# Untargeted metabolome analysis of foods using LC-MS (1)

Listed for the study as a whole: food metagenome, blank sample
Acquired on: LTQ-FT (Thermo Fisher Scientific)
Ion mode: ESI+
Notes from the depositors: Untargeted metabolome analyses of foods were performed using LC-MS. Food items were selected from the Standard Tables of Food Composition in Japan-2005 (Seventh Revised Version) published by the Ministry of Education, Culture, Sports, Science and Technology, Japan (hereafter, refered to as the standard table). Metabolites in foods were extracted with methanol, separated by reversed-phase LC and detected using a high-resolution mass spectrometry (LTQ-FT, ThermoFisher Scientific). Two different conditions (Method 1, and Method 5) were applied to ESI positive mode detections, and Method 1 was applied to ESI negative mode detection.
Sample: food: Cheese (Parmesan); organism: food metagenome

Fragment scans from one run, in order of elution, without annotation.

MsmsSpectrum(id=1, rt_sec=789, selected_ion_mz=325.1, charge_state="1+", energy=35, ms2=[(174.0, 100), (289.1, 11), (268.3, 4), (207.1, 2), (118.0, 1), (162.1, 1), (279.2, 1), (234.1, 1), (191.1, 1)])

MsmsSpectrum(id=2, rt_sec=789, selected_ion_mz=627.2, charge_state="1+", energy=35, ms2=[(325.0, 100), (475.7, 7), (475.0, 4), (569.3, 3), (509.3, 3), (591.1, 3), (510.0, 2), (608.6, 1), (511.0, 1), (559.0, 1), (567.1, 1), (409.3, 1)])

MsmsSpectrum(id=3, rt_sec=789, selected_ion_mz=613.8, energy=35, ms2=[(596.1, 100), (496.1, 91), (555.7, 82), (556.3, 78), (497.3, 68), (576.0, 52), (577.2, 50), (578.0, 46), (439.1, 46), (494.9, 38), (552.9, 34), (546.3, 30), (583.9, 30), (512.2, 28), (417.0, 27), (461.6, 26), (510.2, 25), (498.4, 24), (575.0, 23), (428.4, 22), (440.3, 21), (402.2, 21)])

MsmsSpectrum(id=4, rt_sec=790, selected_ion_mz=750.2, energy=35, ms2=[(632.6, 100), (633.3, 50), (714.0, 48), (704.0, 44), (503.3, 30), (629.9, 29), (463.9, 21), (740.5, 20), (624.1, 19), (516.0, 18), (636.4, 18), (420.4, 14), (631.7, 14), (585.5, 14), (641.7, 13), (563.2, 13), (706.5, 11), (429.1, 11), (613.7, 11), (551.3, 8), (244.2, 8), (385.1, 8)])

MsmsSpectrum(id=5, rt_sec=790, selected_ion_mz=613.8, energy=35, ms2=[(556.1, 100), (497.1, 84), (578.0, 59), (576.9, 56), (498.0, 51), (568.1, 45), (595.8, 44), (554.3, 33), (555.1, 31), (575.8, 30), (496.1, 27), (566.9, 23), (370.0, 22), (544.9, 22), (533.2, 21), (494.2, 20), (595.1, 20), (546.2, 20), (447.4, 18), (351.6, 17), (462.0, 15), (420.2, 14)])

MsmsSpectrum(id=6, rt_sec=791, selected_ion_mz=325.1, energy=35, ms2=[(174.0, 100), (289.1, 19), (268.2, 6), (279.1, 3), (207.1, 2), (208.0, 2), (118.0, 1), (307.3, 1)])

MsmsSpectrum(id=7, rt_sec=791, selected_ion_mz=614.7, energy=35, ms2=[(498.1, 100), (557.2, 73), (497.0, 67), (577.3, 53), (555.9, 51), (450.4, 43), (423.3, 38), (499.2, 31), (578.1, 30), (495.8, 26), (488.0, 25), (579.0, 23), (454.1, 22), (468.1, 21), (569.1, 17), (472.5, 15), (476.3, 14), (439.2, 13), (494.7, 9), (357.3, 9), (554.1, 9), (393.1, 9)])

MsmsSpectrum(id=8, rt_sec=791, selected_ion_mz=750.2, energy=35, ms2=[(632.1, 100), (714.0, 47), (632.9, 38), (634.1, 35), (740.6, 22), (732.1, 20), (604.3, 20), (516.4, 19), (600.6, 16), (692.4, 15), (517.9, 14), (564.0, 13), (712.0, 12), (690.1, 11), (691.4, 9), (504.6, 9), (587.6, 9), (623.8, 9), (467.5, 8), (610.9, 8), (397.6, 7), (605.1, 7)])

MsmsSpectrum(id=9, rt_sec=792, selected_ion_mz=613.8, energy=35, ms2=[(497.1, 100), (576.5, 90), (577.1, 69), (584.9, 67), (577.9, 64), (498.2, 61), (496.0, 52), (555.7, 40), (554.4, 36), (553.5, 30), (525.2, 28), (475.2, 28), (454.4, 28), (522.8, 25), (594.9, 25), (427.2, 22), (534.1, 21), (429.2, 18), (417.1, 16), (438.1, 16), (392.1, 15), (466.1, 15)])

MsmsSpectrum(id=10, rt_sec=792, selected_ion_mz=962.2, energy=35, ms2=[(926.2, 100), (613.3, 76), (717.2, 57), (944.4, 54), (901.6, 41), (683.2, 41), (904.2, 34), (846.8, 32), (765.2, 32), (812.5, 26), (685.0, 24), (728.1, 22), (541.4, 22), (480.4, 19), (730.2, 18), (724.1, 17), (554.6, 17), (815.1, 15), (874.0, 14), (922.1, 14), (710.0, 11), (915.8, 9)])

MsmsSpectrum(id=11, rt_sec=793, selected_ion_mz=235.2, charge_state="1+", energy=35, ms2=[(144.1, 100), (218.2, 47), (172.1, 27), (148.9, 23), (177.9, 18), (200.1, 11), (219.0, 10), (192.1, 8), (126.0, 7), (188.0, 5), (97.9, 3), (134.0, 3), (111.3, 3), (157.9, 2), (190.0, 2), (133.1, 2), (122.2, 1), (164.0, 1), (146.0, 1)])

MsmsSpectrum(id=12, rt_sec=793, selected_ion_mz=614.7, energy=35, ms2=[(498.0, 100), (496.9, 93), (499.0, 85), (556.2, 71), (578.1, 39), (557.3, 38), (454.0, 38), (496.0, 36), (555.5, 35), (450.1, 26), (576.0, 25), (579.1, 22), (596.0, 21), (468.1, 21), (418.3, 21), (452.3, 20), (449.1, 19), (568.0, 19), (554.0, 19), (391.3, 19), (515.6, 18), (487.8, 15)])
